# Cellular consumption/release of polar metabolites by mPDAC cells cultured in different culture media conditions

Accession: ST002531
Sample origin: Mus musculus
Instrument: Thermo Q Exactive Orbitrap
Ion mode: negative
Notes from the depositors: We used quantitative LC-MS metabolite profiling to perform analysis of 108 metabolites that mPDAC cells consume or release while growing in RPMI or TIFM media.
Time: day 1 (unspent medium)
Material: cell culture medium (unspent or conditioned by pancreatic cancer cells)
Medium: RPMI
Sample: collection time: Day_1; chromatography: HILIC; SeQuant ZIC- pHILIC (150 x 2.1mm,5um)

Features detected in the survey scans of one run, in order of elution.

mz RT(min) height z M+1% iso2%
130.015 8.68 2.1e4 - - -
464.228 8.68 1.9e4 - - -
164.040 8.70 1.6e5 - - -
421.001 8.70 4.1e4 - - -
386.975 8.70 2.9e4 - - -
326.094 8.70 2.8e4 - - -
168.053 8.70 2.3e4 - - -
292.894 8.72 1.0e5 - - -
338.006 8.72 9.2e4 - - -
236.955 8.72 5.6e4 1 25 -
274.882 8.72 3.8e4 - - -
106.070 8.72 3.6e4 - - -
358.883 8.72 3.3e4 - - -
138.041 8.72 2.0e4 - - -
104.004 8.72 1.8e4 - - -
313.933 8.74 1.3e5 - - -
234.923 8.74 9.4e4 - - -
138.989 8.74 8.6e4 - - -
312.901 8.74 5.3e4 - - -
542.034 8.74 5.1e4 1 32 -
200.058 8.74 4.6e4 - - -
296.085 8.74 4.3e4 - - -
237.952 8.74 3.9e4 - - -
91.031 8.74 3.1e4 - - -
499.153 8.74 2.9e4 - - -
424.077 8.74 2.9e4 - - -
668.161 8.74 2.1e4 - - -
553.878 8.74 2.0e4 - - -
467.144 8.74 1.9e4 - - -
341.000 8.74 1.8e4 - - -
335.072 8.74 1.8e4 - - -
233.926 8.76 1.3e5 - - -
115.034 8.76 5.1e4 - - -
156.945 8.76 3.8e4 - - -
133.015 8.76 3.2e4 - - -
167.853 8.76 2.7e4 - - -
233.976 8.76 2.3e4 - - -
77.970 8.76 2.2e4 - - -
314.933 8.76 2.1e4 - - -
396.868 8.76 1.8e4 - - -
258.984 8.78 7.4e4 - - -
166.959 8.78 7.3e4 - - -
228.934 8.78 6.8e4 - - -
212.052 8.78 6.2e4 - - -
169.851 8.78 4.1e4 - - -
398.876 8.78 2.6e4 - - -
187.093 8.80 4.8e4 - - -
320.898 8.80 4.0e4 - - -
134.974 8.80 3.4e4 - - -
389.986 8.80 2.2e4 - - -
167.022 8.82 7.3e4 - - -
233.108 8.82 5.6e4 - - -
436.861 8.82 2.2e4 - - -
125.901 8.82 2.1e4 - - -
458.842 8.82 2.0e4 - - -
216.020 8.84 4.5e4 - - -
127.898 8.84 3.0e4 - - -
297.919 8.84 2.5e4 - - -
553.838 8.84 2.1e4 - - -
284.270 8.84 1.9e4 - - -
408.842 8.86 8.8e4 - - -
94.984 8.86 7.9e4 - - -
410.840 8.86 6.5e4 - - -
178.817 8.86 4.5e4 - - -
90.972 8.86 3.6e4 - - -
180.814 8.86 2.3e4 - - -
160.951 8.86 1.9e4 - - -
314.851 8.88 6.4e4 - - -
214.785 8.88 5.6e4 - - -
277.966 8.88 5.2e4 - - -
216.782 8.88 5.1e4 - - -
223.070 8.88 2.8e4 - - -
154.088 8.88 2.4e4 - - -
218.780 8.88 2.3e4 - - -
277.933 8.88 2.0e4 - - -
312.853 8.90 6.3e4 - - -
94.985 8.90 4.5e4 - - -
213.786 8.90 3.5e4 - - -
334.858 8.92 6.6e4 - - -
159.548 8.92 5.4e4 - - -
180.928 8.92 5.1e4 - - -
174.830 8.92 3.2e4 - - -
215.783 8.92 2.4e4 - - -
174.908 8.94 1.6e5 - - -
170.835 8.94 1.5e5 - - -
208.925 8.94 1.3e5 - - -
257.821 8.94 6.9e4 - - -
115.004 8.94 3.9e4 - - -
340.767 8.94 2.7e4 - - -
94.994 8.94 2.7e4 - - -
366.889 8.96 1.7e5 - - -
176.906 8.96 1.7e5 - - -
168.838 8.96 1.1e5 - - -
251.065 8.96 8.4e4 - - -
172.831 8.96 7.9e4 - - -
159.846 8.96 7.3e4 - - -
161.843 8.96 6.3e4 - - -
139.044 8.96 5.5e4 - - -
271.900 8.96 3.8e4 - - -
177.846 8.96 2.9e4 - - -
169.835 8.98 1.6e5 - - -
164.841 8.98 1.5e5 - - -
234.058 8.98 8.8e4 - - -
346.881 8.98 7.8e4 - - -
133.055 8.98 2.7e4 - - -
208.928 9.00 1.7e5 - - -
270.900 9.00 1.7e5 - - -
162.844 9.00 1.1e5 - - -
338.032 9.00 9.0e4 - - -
166.837 9.00 5.5e4 - - -
149.047 9.00 3.3e4 - - -
116.026 9.00 2.4e4 - - -
217.050 9.02 1.6e5 - - -
290.908 9.02 1.5e5 - - -
198.081 9.02 1.3e5 - - -
171.833 9.02 7.6e4 - - -
269.903 9.02 6.6e4 - - -
219.047 9.02 6.3e4 - - -
136.878 9.02 6.2e4 - - -
201.115 9.02 5.6e4 - - -
206.188 9.02 4.4e4 - - -
254.066 9.02 4.0e4 - - -
340.763 9.02 3.7e4 - - -
273.103 9.04 1.5e5 - - -
96.958 9.04 1.2e5 - - -
252.069 9.04 9.6e4 - - -
132.901 9.04 9.5e4 - - -
74.962 9.04 8.7e4 - - -
414.879 9.04 7.5e4 - - -
157.038 9.04 7.2e4 - - -
685.195 9.04 6.5e4 - - -
523.382 9.04 6.1e4 - - -
85.194 9.04 4.1e4 - - -
237.872 9.04 3.8e4 - - -
213.930 9.04 3.6e4 - - -
227.528 9.04 3.0e4 - - -
131.958 9.06 1.2e5 - - -
96.945 9.06 1.0e5 - - -
259.057 9.06 7.8e4 - - -
440.875 9.06 6.6e4 - - -
129.056 9.06 5.6e4 - - -
131.891 9.06 5.2e4 - - -
329.155 9.06 5.0e4 - - -
340.583 9.06 4.4e4 - - -
138.019 9.06 4.4e4 - - -
93.007 9.06 4.3e4 - - -
159.067 9.06 3.8e4 - - -
115.961 9.06 3.3e4 - - -
85.184 9.06 3.1e4 - - -
390.888 9.08 2.0e5 1 30 55
98.957 9.08 1.9e5 - - -
638.198 9.08 1.1e5 - - -
266.806 9.08 1.0e5 - - -
316.083 9.08 1.0e5 - - -
434.896 9.08 8.9e4 - - -
380.908 9.08 7.1e4 - - -
463.878 9.08 6.1e4 - - -
133.955 9.08 5.1e4 - - -
98.804 9.08 4.4e4 - - -
137.992 9.08 4.1e4 - - -
74.843 9.08 4.1e4 - - -
76.960 9.08 4.0e4 - - -
224.309 9.08 3.9e4 - - -
258.922 9.10 2.2e5 - - -
268.803 9.10 2.0e5 - - -
132.887 9.10 1.5e5 - - -
254.940 9.10 1.5e5 - - -
270.800 9.10 1.4e5 - - -
159.551 9.10 1.4e5 - - -
334.915 9.10 8.2e4 - - -
152.873 9.10 7.9e4 - - -
121.984 9.10 7.5e4 - - -
335.076 9.10 6.4e4 - - -
248.056 9.10 6.3e4 - - -
586.758 9.10 5.8e4 - - -
130.052 9.10 5.5e4 - - -
128.692 9.10 5.2e4 - - -
82.637 9.10 4.7e4 - - -
272.797 9.10 4.6e4 - - -
167.009 9.10 3.9e4 - - -
85.192 9.10 3.8e4 - - -
81.197 9.10 3.5e4 - - -
152.885 9.12 1.8e5 - - -
150.888 9.12 1.8e5 - - -
210.844 9.12 1.3e5 - - -
246.059 9.12 1.3e5 - - -
251.947 9.12 1.1e5 - - -
74.941 9.12 1.1e5 - - -
154.882 9.12 9.8e4 - - -
174.966 9.12 8.6e4 - - -
159.609 9.12 7.7e4 - - -
423.937 9.12 7.4e4 - - -
115.004 9.12 6.6e4 - - -
168.751 9.12 5.9e4 - - -
259.922 9.12 5.6e4 - - -
98.806 9.12 5.4e4 - - -
250.853 9.12 5.4e4 - - -
356.918 9.12 4.8e4 - - -
301.904 9.12 4.6e4 - - -
72.690 9.12 3.9e4 - - -
